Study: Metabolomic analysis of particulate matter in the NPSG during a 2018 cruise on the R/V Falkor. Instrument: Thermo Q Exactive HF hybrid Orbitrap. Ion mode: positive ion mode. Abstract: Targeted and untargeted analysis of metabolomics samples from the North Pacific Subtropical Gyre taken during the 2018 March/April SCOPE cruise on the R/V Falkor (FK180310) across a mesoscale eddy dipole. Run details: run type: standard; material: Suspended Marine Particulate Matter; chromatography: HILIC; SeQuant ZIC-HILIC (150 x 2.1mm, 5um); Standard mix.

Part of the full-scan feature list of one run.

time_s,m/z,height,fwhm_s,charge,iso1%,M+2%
191,547.148,1.4e5,26,-,-,-
191,116.119,1.2e5,99,-,-,-
191,84.064,1.1e5,211,-,-,-
191,150.553,1.1e5,5,-,-,-
191,165.571,9.7e4,13,-,-,-
191,406.243,9.2e4,50,-,-,-
191,166.677,9.0e4,13,-,-,-
191,177.127,8.6e4,439,-,-,-
191,243.207,8.0e4,8,-,-,-
191,251.079,7.8e4,18,-,-,-
191,327.180,6.0e4,8,-,-,-
191,290.269,5.6e4,32,-,-,-
191,192.066,5.6e4,10,-,-,-
192,119.069,1.7e5,26,-,-,-
192,315.105,1.0e5,24,-,-,-
192,163.112,9.2e4,226,-,-,-
192,199.133,7.3e4,104,-,-,-
192,179.143,4.4e4,6,-,-,-
193,115.123,8.1e4,8,-,-,-
193,96.081,7.0e4,37,-,-,-
193,376.197,5.5e4,28,-,-,-
193,97.040,4.7e4,11,-,-,-
194,126.078,6.9e4,11,-,-,-
194,244.191,6.4e4,23,-,-,-
194,216.124,6.1e4,17,-,-,-
194,275.149,6.1e4,63,-,-,-
194,314.031,5.8e4,11,-,-,-
194,198.113,5.8e4,9,-,-,-
194,77.039,5.6e4,7,-,-,-
194,89.060,5.1e4,6,-,-,-
194,193.134,4.9e4,5,-,-,-
194,244.264,4.7e4,7,-,-,-
195,174.055,1.0e5,26,-,-,-
195,158.027,7.2e4,51,-,-,-
195,173.081,7.1e4,12,-,-,-
195,209.154,6.8e4,214,-,-,-
195,313.164,6.8e4,168,-,-,-
195,165.008,5.4e4,8,-,-,-
196,148.087,6.8e4,260,-,-,-
196,138.103,6.2e4,26,-,-,-
196,177.113,5.0e4,5,-,-,-
196,95.546,4.7e4,9,-,-,-
197,153.066,6.9e4,11,-,-,-
197,108.081,4.3e4,10,-,-,-
198,560.142,7.8e4,13,-,-,-
198,197.009,7.4e4,165,-,-,-
198,236.150,5.5e4,6,-,-,-
198,390.248,5.2e4,19,-,-,-
198,354.212,4.5e4,7,-,-,-
198,199.181,4.3e4,8,-,-,-
199,251.128,7.7e4,37,-,-,-
199,125.090,6.4e4,36,-,-,-
199,231.123,5.8e4,11,-,-,-
199,103.051,4.9e4,10,-,-,-
200,161.096,7.5e4,276,-,-,-
200,105.045,5.9e4,36,-,-,-
200,357.191,5.5e4,4,-,-,-
200,115.123,5.4e4,18,-,-,-
200,88.051,5.4e4,44,-,-,-
200,240.124,4.7e4,6,-,-,-
200,237.112,4.1e4,6,-,-,-
200,166.086,1.0e5,33,-,-,-
200,180.044,6.4e4,64,-,-,-
200,220.118,5.8e4,29,-,-,-
202,297.170,6.9e4,226,-,-,-
202,136.022,6.4e4,7,-,-,-
202,290.269,5.2e4,13,-,-,-
202,218.102,5.2e4,16,-,-,-
202,160.097,5.1e4,25,-,-,-
202,102.022,5.0e4,27,-,-,-
203,172.181,4.5e4,11,-,-,-
203,73.077,4.3e4,4,-,-,-
203,155.982,4.3e4,7,-,-,-
204,84.056,8.0e4,295,-,-,-
205,214.144,4.3e4,6,-,-,-
205,175.098,4.1e4,9,-,-,-
206,179.143,5.3e4,30,-,-,-
207,134.071,4.4e4,28,-,-,-
207,340.197,4.1e4,20,-,-,-
207,223.097,4.1e4,5,-,-,-
208,241.004,7.4e4,181,-,-,-
208,346.186,6.4e4,19,-,-,-
208,396.223,6.0e4,124,-,-,-
208,434.238,5.6e4,47,-,-,-
208,121.966,5.6e4,57,-,-,-
208,264.181,4.7e4,28,-,-,-
208,304.212,4.5e4,15,-,-,-
208,382.207,4.2e4,7,-,-,-
208,127.062,4.1e4,9,-,-,-
208,152.128,4.0e4,7,-,-,-
208,100.040,4.0e4,8,-,-,-
208,173.117,3.9e4,9,-,-,-
208,142.086,3.8e4,8,-,-,-
208,330.191,3.4e4,8,-,-,-
209,234.077,5.2e4,6,-,-,-
209,185.154,4.4e4,12,-,-,-
209,181.108,4.3e4,5,-,-,-
209,268.154,4.2e4,16,-,-,-
210,247.006,1.3e5,19,-,-,-
210,153.102,6.0e4,34,-,-,-
210,404.228,5.6e4,13,-,-,-
210,329.158,5.5e4,44,-,-,-
210,327.180,5.5e4,51,-,-,-
210,149.060,5.4e4,14,-,-,-
210,285.132,5.3e4,28,-,-,-
210,248.113,4.9e4,11,-,-,-
210,340.348,4.2e4,8,-,-,-
210,434.275,3.9e4,19,-,-,-
211,141.054,6.7e4,26,-,-,-
211,108.081,4.5e4,6,-,-,-
212,159.065,6.4e4,26,-,-,-
212,196.097,5.3e4,14,-,-,-
212,212.061,4.1e4,7,-,-,-
212,101.108,4.0e4,6,-,-,-
212,337.205,6.0e4,15,-,-,-
212,113.035,5.4e4,13,-,-,-
212,227.091,5.1e4,8,-,-,-
212,258.084,4.8e4,7,-,-,-
212,271.116,4.5e4,9,-,-,-
212,235.133,4.1e4,10,-,-,-
213,217.057,1.2e5,15,-,-,-
213,149.133,4.7e4,16,-,-,-
213,300.192,4.6e4,12,-,-,-
213,317.159,4.4e4,9,-,-,-
214,235.068,1.0e5,15,-,-,-
214,280.176,6.4e4,173,-,-,-
214,207.124,5.8e4,12,-,-,-
214,103.051,5.0e4,6,-,-,-
214,225.149,4.8e4,6,-,-,-
214,221.117,4.0e4,7,-,-,-
215,198.149,5.3e4,12,-,-,-
215,83.050,5.0e4,22,-,-,-
215,274.201,4.3e4,6,-,-,-
216,251.164,4.9e4,19,-,-,-
218,182.118,9.2e4,32,-,-,-
218,168.044,5.3e4,15,-,-,-
218,137.071,4.9e4,38,-,-,-
218,259.118,4.7e4,23,-,-,-
218,448.254,4.3e4,14,-,-,-
218,191.107,3.7e4,14,-,-,-
219,89.060,4.0e4,29,-,-,-
219,105.074,4.0e4,22,-,-,-
220,136.022,4.8e4,17,-,-,-
221,204.087,6.9e4,23,-,-,-
221,315.301,6.3e4,72,-,-,-
221,123.684,5.7e4,13,-,-,-
221,325.202,5.6e4,25,-,-,-
221,360.238,4.2e4,22,-,-,-
221,152.128,3.8e4,5,-,-,-
222,126.046,9.4e4,16,-,-,-
222,183.113,5.5e4,23,-,-,-
222,185.154,5.3e4,11,-,-,-
222,390.248,4.2e4,12,-,-,-
223,72.081,1.5e5,17,-,-,-
224,119.061,1.7e5,17,-,-,-
224,96.045,1.2e5,26,-,-,-
224,95.049,8.9e4,11,-,-,-
224,331.175,5.3e4,63,-,-,-
224,452.249,4.9e4,14,-,-,-
224,129.066,4.2e4,10,-,-,-
225,96.056,5.5e4,17,-,-,-
225,378.249,5.4e4,151,-,-,-
225,318.155,4.5e4,13,-,-,-
225,138.055,4.3e4,9,-,-,-
225,420.223,3.9e4,5,-,-,-
226,80.050,1.7e5,34,-,-,-
226,223.097,4.8e4,7,-,-,-
226,404.228,4.7e4,14,-,-,-
226,362.181,4.1e4,5,-,-,-
226,142.086,3.7e4,15,-,-,-
228,124.397,5.5e4,15,-,-,-
229,165.102,4.7e4,11,-,-,-
229,101.108,4.2e4,17,-,-,-
230,122.547,6.5e4,9,-,-,-
230,124.112,6.3e4,9,-,-,-
230,163.033,5.3e4,36,-,-,-
230,271.190,5.0e4,6,-,-,-
230,381.230,4.9e4,5,-,-,-
230,295.190,4.9e4,54,-,-,-
230,192.102,4.8e4,28,-,-,-
230,83.050,4.3e4,11,-,-,-
231,126.091,1.5e5,33,-,-,-
231,166.098,1.2e5,217,-,-,-
231,283.154,9.9e4,350,-,-,-
231,95.050,8.7e4,8,-,-,-
231,244.118,5.8e4,10,-,-,-
231,126.077,5.5e4,58,-,-,-
231,112.062,5.3e4,11,-,-,-
231,207.138,5.0e4,55,-,-,-
231,184.105,4.2e4,26,-,-,-
231,143.107,4.1e4,22,-,-,-
232,102.067,8.0e4,7,-,-,-
232,85.077,5.8e4,15,-,-,-
232,216.124,5.5e4,143,-,-,-
232,71.050,4.8e4,7,-,-,-
232,299.185,4.5e4,10,-,-,-
232,466.265,3.8e4,7,-,-,-
232,392.228,1.6e5,401,-,-,-
232,119.090,5.6e4,15,-,-,-
232,244.191,5.2e4,7,-,-,-
